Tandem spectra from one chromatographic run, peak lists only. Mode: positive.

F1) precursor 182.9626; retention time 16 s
strong (>30%): 134.9988 153.0094 162.9938
medium (5-30%): 116.9882 144.9831 172.9780
weak (<5%): 86.9929 98.9774 105.0033 137.0030 154.9663 158.0154 181.0046

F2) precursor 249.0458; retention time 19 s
strong (>30%): 129.0033 143.0190 147.0138 161.0296 189.0244
medium (5-30%): 101.0084 119.0189 155.0190 159.0140 173.0296 177.0244 207.0348 249.0457
weak (<5%): 84.0809 131.0192 165.0244 170.0301 171.0138 185.0296 203.0400 221.0505 231.0348

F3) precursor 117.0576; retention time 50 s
strong (>30%): 57.9353 76.9332 97.0075
medium (5-30%): 50.0494 55.9349 56.9653 57.0340 58.0657 59.0734 71.0688 72.9374 73.9728 74.9379 75.9355 80.9452 94.9442 111.9564 117.0573

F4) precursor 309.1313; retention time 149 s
strong (>30%): 309.1307
medium (5-30%): 150.0773 258.0374 291.1556
weak (<5%): 58.9839 70.0660 179.8026 233.8446 303.6776

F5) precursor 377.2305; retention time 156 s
strong (>30%): 377.2297
medium (5-30%): 157.8259 160.0649 243.0883
weak (<5%): 86.0965

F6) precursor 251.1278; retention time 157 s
strong (>30%): 69.0338 81.0699 109.0649 137.0596 163.0752 233.1172 251.1259
medium (5-30%): 55.0184 71.0496 73.0289 79.0546 95.0495 97.0650 111.0442 115.1249 125.0600 135.0799 137.0508 177.1269 179.1064 215.1080 220.0022

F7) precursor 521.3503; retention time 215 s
strong (>30%): 380.3313 398.3420 521.3517
medium (5-30%): 460.2966
weak (<5%): 55.9706 79.0578 218.0568 270.0963 434.3239

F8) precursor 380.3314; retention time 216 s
strong (>30%): 380.3311
medium (5-30%): 137.0457
weak (<5%): 98.0963 122.0792 135.1151 138.0493 206.8486 343.8338

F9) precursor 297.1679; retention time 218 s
strong (>30%): 133.0648 297.1666
medium (5-30%): 165.0551 279.1010
weak (<5%): 81.0700 105.0697 107.0492 107.0852 109.1009 119.0850 123.0443 131.0851 139.0362 144.0809 145.1002 149.0594 157.1005 209.1318 223.1476 251.1790 255.0757 269.1899

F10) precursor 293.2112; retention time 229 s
strong (>30%): 67.0545 81.0700 93.0700 95.0489 95.0856 107.0854 121.1009 151.1113 275.2006 293.2069
medium (5-30%): 69.0702 79.0545 83.0857 105.0699 109.1012 119.0856 131.0857 133.1010 135.1168 137.0960 147.1170 163.1117

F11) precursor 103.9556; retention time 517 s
strong (>30%): 62.9295
medium (5-30%): 58.0656
weak (<5%): 60.0812 103.9552

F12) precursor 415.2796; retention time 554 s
strong (>30%): 104.9923 119.0855 415.2796
weak (<5%): 349.1234

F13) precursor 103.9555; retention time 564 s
strong (>30%): 62.9295
medium (5-30%): 58.0656 80.0868

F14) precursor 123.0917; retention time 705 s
strong (>30%): 123.0917
weak (<5%): 55.9500 81.0698 82.0653 83.0606 85.9474

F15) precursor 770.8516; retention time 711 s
strong (>30%): 90.9767 158.9642 226.9513
medium (5-30%): 91.8698 362.9253
weak (<5%): 115.9296 115.9392 342.3391

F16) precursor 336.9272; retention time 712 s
strong (>30%): 64.9778
medium (5-30%): 200.9521

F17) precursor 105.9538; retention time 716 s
strong (>30%): 64.9277 97.0077
medium (5-30%): 60.9869 78.9972 99.0033
weak (<5%): 100.9991 105.9537

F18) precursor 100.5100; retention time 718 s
strong (>30%): 57.9353 59.9307
medium (5-30%): 58.9431 59.0609 72.9374 75.9456 89.0020 90.9477 93.9559 98.0072
weak (<5%): 55.9349 58.0656 58.9331 58.9610 60.0448 74.9356 77.9409 84.9460 88.0042 92.9465 97.0096 98.9613

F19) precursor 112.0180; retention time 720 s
strong (>30%): 70.9421 88.9524 89.0020
medium (5-30%): 71.9405 98.0073 106.9630
weak (<5%): 71.9296 72.9374 88.0043 97.0096 107.0126

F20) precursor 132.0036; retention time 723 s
strong (>30%): 62.9295 72.9374 88.0043 90.9033 90.9478 99.0033 113.9638 121.9662 122.0193
medium (5-30%): 73.0287 89.0021 97.0093 98.0073 108.9583 115.9640
weak (<5%): 80.9929 100.0244 103.9557 104.0085 108.9140 117.9594 132.0030

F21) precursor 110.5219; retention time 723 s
strong (>30%): 87.0041
medium (5-30%): 72.9373 77.9989 88.0042 96.0093
weak (<5%): 68.9430 90.9477 97.0095 108.9583

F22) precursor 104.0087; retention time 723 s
strong (>30%): 62.9295 97.0077
medium (5-30%): 60.9869 78.9972 99.0033
weak (<5%): 58.0656

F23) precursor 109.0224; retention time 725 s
strong (>30%): 67.9352 86.0065 87.0041
medium (5-30%): 68.9430 72.9374 77.9989 85.9455 90.9477
weak (<5%): 51.9405 68.9354 77.0013 88.9523 95.0117 96.0093 103.9560

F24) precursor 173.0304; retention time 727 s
strong (>30%): 122.0193 150.0143
medium (5-30%): 90.9032 99.0033 131.9742 132.0036 149.9405
weak (<5%): 80.9929 97.0076 131.9296 135.1334 145.0344 149.9837 168.0251

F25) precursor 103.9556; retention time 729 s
strong (>30%): 97.0076
medium (5-30%): 60.9869 62.9294 78.9972 99.0032
weak (<5%): 58.0656

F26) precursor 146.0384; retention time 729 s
strong (>30%): 122.0192 123.0229 123.9644 124.0149
medium (5-30%): 62.9294 64.9276 90.9478 97.0078 118.9675 119.9751 121.9661 122.9707 142.0256
weak (<5%): 55.9349 78.9972 102.9895 104.9521 105.9538 115.0325 131.9741 141.0133

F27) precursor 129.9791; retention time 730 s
strong (>30%): 87.0041
medium (5-30%): 70.9421 77.9989 88.9526 96.0094 97.0076 111.9684 113.9637
weak (<5%): 71.9296 72.9374 78.9973 80.9316 84.0809 86.0064 89.9400 90.9477 106.9631 107.9503 118.9674 120.0235 125.9609 129.9789

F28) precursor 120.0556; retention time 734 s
strong (>30%): 97.0076 120.0556
medium (5-30%): 70.9421 78.9307 78.9972 96.9411 102.0130 102.0912
weak (<5%): 60.9871 61.9283 80.9430 88.9525 100.8680 106.9628

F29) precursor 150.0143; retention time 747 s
strong (>30%): 122.0193 150.0146
medium (5-30%): 99.0032 105.9632 132.0035

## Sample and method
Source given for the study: environmental samples
MS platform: Q Exactive
Sample: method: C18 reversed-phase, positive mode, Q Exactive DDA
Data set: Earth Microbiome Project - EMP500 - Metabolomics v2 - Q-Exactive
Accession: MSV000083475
